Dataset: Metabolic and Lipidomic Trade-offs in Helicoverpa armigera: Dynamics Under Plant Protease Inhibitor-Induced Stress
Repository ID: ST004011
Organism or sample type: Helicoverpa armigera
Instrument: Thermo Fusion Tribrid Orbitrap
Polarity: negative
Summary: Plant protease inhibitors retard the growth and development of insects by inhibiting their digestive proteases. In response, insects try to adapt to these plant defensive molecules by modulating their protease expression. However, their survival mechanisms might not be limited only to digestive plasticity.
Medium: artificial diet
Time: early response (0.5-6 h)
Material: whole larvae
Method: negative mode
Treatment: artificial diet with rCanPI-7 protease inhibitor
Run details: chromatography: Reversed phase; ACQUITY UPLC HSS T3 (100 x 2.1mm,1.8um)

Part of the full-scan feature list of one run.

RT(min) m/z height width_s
10.61 711.4997 2.6e4 18
10.61 721.5021 2.0e4 25
10.61 1174.7668 1.9e4 18
10.64 623.4916 7.9e4 16
10.64 728.5194 1.8e4 9
10.64 956.5178 1.7e4 25
10.64 210.9477 9.3e3 7
10.67 772.5589 4.7e4 14
10.67 647.5155 2.3e4 23
10.67 597.4762 2.0e4 21
10.67 790.5167 1.8e4 32
10.67 662.4787 1.5e4 14
10.70 813.5417 7.6e4 25
10.70 897.5581 6.0e4 25
10.70 697.4832 5.7e4 21
10.70 884.5189 5.0e4 23
10.70 843.5497 4.5e4 28
10.70 819.5356 4.5e4 28
10.70 738.5492 3.5e4 9
10.70 857.5376 2.8e4 16
10.70 861.5984 2.0e4 12
10.70 598.5071 1.5e4 9
10.70 881.5282 1.3e4 16
10.70 542.4804 1.3e4 14
10.70 831.5484 1.2e4 14
10.70 883.5375 1.1e4 16
10.70 591.5011 9.5e3 18
10.73 846.5521 3.3e4 16
10.73 771.5679 3.0e4 39
10.73 677.5254 2.0e4 16
10.73 1173.7636 1.9e4 18
10.73 735.5270 1.5e4 25
10.73 870.5396 1.3e4 23
10.73 902.5795 1.3e4 14
10.73 659.4705 1.3e4 9
10.73 911.5690 1.2e4 14
10.73 891.5471 1.2e4 14
10.76 1175.7767 6.1e4 12
10.76 768.4823 1.1e4 12
10.76 599.5100 1.1e4 11
10.76 978.5120 1.1e4 9
10.79 566.4794 9.5e4 12
10.79 550.4843 7.7e4 11
10.79 856.5332 6.3e4 16
10.79 1030.5241 5.6e4 16
10.79 760.5148 5.2e4 23
10.79 696.4984 4.9e4 12
10.79 647.4888 3.8e4 12
10.79 794.4963 3.5e4 12
10.79 795.4878 3.5e4 9
10.79 668.4572 2.6e4 11
10.79 616.5168 2.5e4 12
10.79 752.5240 2.5e4 16
10.79 997.5259 2.4e4 16
10.79 451.3411 2.2e4 11
10.79 756.4805 2.2e4 12
10.79 758.5358 2.1e4 18
10.79 845.5539 2.0e4 27
10.79 572.4902 1.8e4 14
10.79 341.1091 1.7e4 16
10.79 377.2732 1.7e4 12
10.79 952.5077 1.7e4 11
10.79 848.4700 1.4e4 14
10.79 924.5147 1.2e4 28
10.79 887.5190 1.0e4 18
10.82 571.4697 5.3e4 12
10.85 849.5517 5.8e4 18
10.85 872.5670 5.6e4 14
10.85 887.5670 5.5e4 23
10.85 765.5784 5.3e4 11
10.85 882.5496 4.6e4 9
10.85 842.5560 3.6e4 16
10.85 762.5744 3.2e4 12
10.85 854.5194 3.2e4 18
10.85 613.4807 2.8e4 11
10.85 623.5270 2.8e4 19
10.85 665.5489 2.7e4 19
10.85 615.4769 2.7e4 14
10.85 790.4999 2.5e4 11
10.85 625.4157 2.0e4 11
10.85 703.5326 1.9e4 18
10.85 622.5062 1.7e4 12
10.85 736.5714 1.3e4 14
10.91 714.4662 7.6e4 14
10.91 605.5170 5.0e4 21
10.91 772.4674 4.2e4 9
10.91 691.5644 4.0e4 18
10.91 770.5358 3.0e4 21
10.91 563.4693 1.6e4 21
10.91 844.4656 1.5e4 11
10.91 932.6348 1.1e4 12
10.94 784.5522 6.6e4 14
10.94 737.5417 4.4e4 14
10.94 750.5272 4.3e4 16
10.94 812.5454 3.9e4 23
10.94 774.5736 2.8e4 11
10.94 883.5403 2.7e4 9
10.94 698.5168 2.5e4 11
10.94 621.3066 2.4e4 12
10.94 473.2832 2.3e4 23
10.94 854.5641 2.3e4 9
10.94 798.4690 2.1e4 11
10.94 777.5057 1.8e4 12
10.94 481.3333 9.4e3 18
10.97 714.5596 6.9e4 16
11.00 875.5682 5.7e4 12
11.00 824.4868 3.3e4 11
11.00 840.5776 3.1e4 14
11.00 798.4860 2.8e4 5
11.00 734.5820 2.3e4 12
11.00 870.4860 1.5e4 14
11.00 840.4525 1.2e4 12
11.03 844.5327 3.7e4 11
11.03 746.5800 1.2e4 9
11.03 734.6014 9.8e3 11
11.06 857.5638 3.8e4 14
11.06 847.5696 2.1e4 18
11.09 803.5189 9.7e4 18
11.09 200.6409 5.8e4 18
11.09 397.3696 4.5e4 25
11.09 750.5467 2.5e4 14
11.09 200.6439 2.5e4 21
11.09 200.8901 2.4e4 18
11.09 200.8931 1.4e4 18
11.09 861.5267 1.2e4 23
11.09 531.4440 1.1e4 16
11.12 702.5103 9.0e4 18
11.12 1182.7092 2.6e4 46
11.12 603.4654 1.1e4 16
11.15 639.4323 9.4e4 16
11.15 828.5082 7.1e4 18
11.15 802.4975 5.7e4 16
11.15 802.6225 4.8e4 16
11.15 673.4843 4.6e4 23
11.15 203.8552 4.3e4 16
11.15 802.6484 2.3e4 14
11.15 809.3612 2.2e4 11
11.15 204.1045 1.0e4 16
11.18 828.5220 7.8e4 21
11.18 552.5015 2.4e4 12
11.18 203.9768 2.0e4 18
11.18 203.9829 2.0e4 16
11.18 710.5141 1.9e4 18
11.21 207.1480 3.1e4 16
11.21 963.6288 1.9e4 12
11.21 207.3969 1.5e4 21
11.21 802.6583 1.1e4 16
11.23 612.5133 1.2e4 12
11.23 758.5817 1.1e4 16
11.26 750.5869 9.5e4 16
11.26 802.5995 8.4e4 12
11.26 770.5809 6.9e4 16
11.26 207.1450 6.7e4 21
11.26 623.4906 4.2e4 18
11.26 829.5181 3.9e4 21
11.26 207.3938 2.8e4 21
11.26 207.2707 2.8e4 20
11.26 717.5791 2.4e4 18
11.26 912.5393 2.0e4 25
11.26 934.6518 1.7e4 16
11.26 674.4886 1.6e4 23
11.26 716.5454 1.6e4 7
11.26 771.5300 1.5e4 14
11.26 929.5384 1.4e4 21
11.26 711.5199 1.2e4 16
11.26 642.5338 9.1e3 18
11.29 852.5783 7.4e4 14
11.29 830.5585 4.8e4 14
11.29 828.6673 2.0e4 20
11.32 889.5841 5.2e4 18
11.32 835.6911 1.3e4 18
11.32 570.4678 1.0e4 41
11.35 775.5499 3.7e4 18
11.35 886.5378 3.7e4 16
11.35 845.5684 3.6e4 29
11.35 764.5473 2.3e4 14
11.35 931.5529 2.2e4 27
11.35 779.5968 2.0e4 18
11.35 860.5218 2.0e4 23
11.35 856.5770 1.5e4 14
11.35 753.5163 1.4e4 16
11.35 625.5079 9.2e3 11
11.38 800.5940 7.7e4 14
11.38 796.5163 6.1e4 16
11.38 581.5167 5.9e4 18
11.38 675.5477 5.2e4 13
11.38 699.4992 4.5e4 21
11.38 690.5096 4.1e4 13
11.38 874.5817 3.1e4 13
11.38 395.3904 1.8e4 11
11.38 835.5353 1.4e4 25
11.38 866.5749 1.4e4 21
11.38 766.5047 1.3e4 11
11.38 864.5021 1.2e4 9
11.38 958.5390 1.2e4 25
11.41 700.5317 6.2e4 13
11.41 922.5806 3.6e4 14
11.41 1032.5403 3.2e4 14
11.41 858.5475 3.0e4 11
11.41 844.5685 2.0e4 11
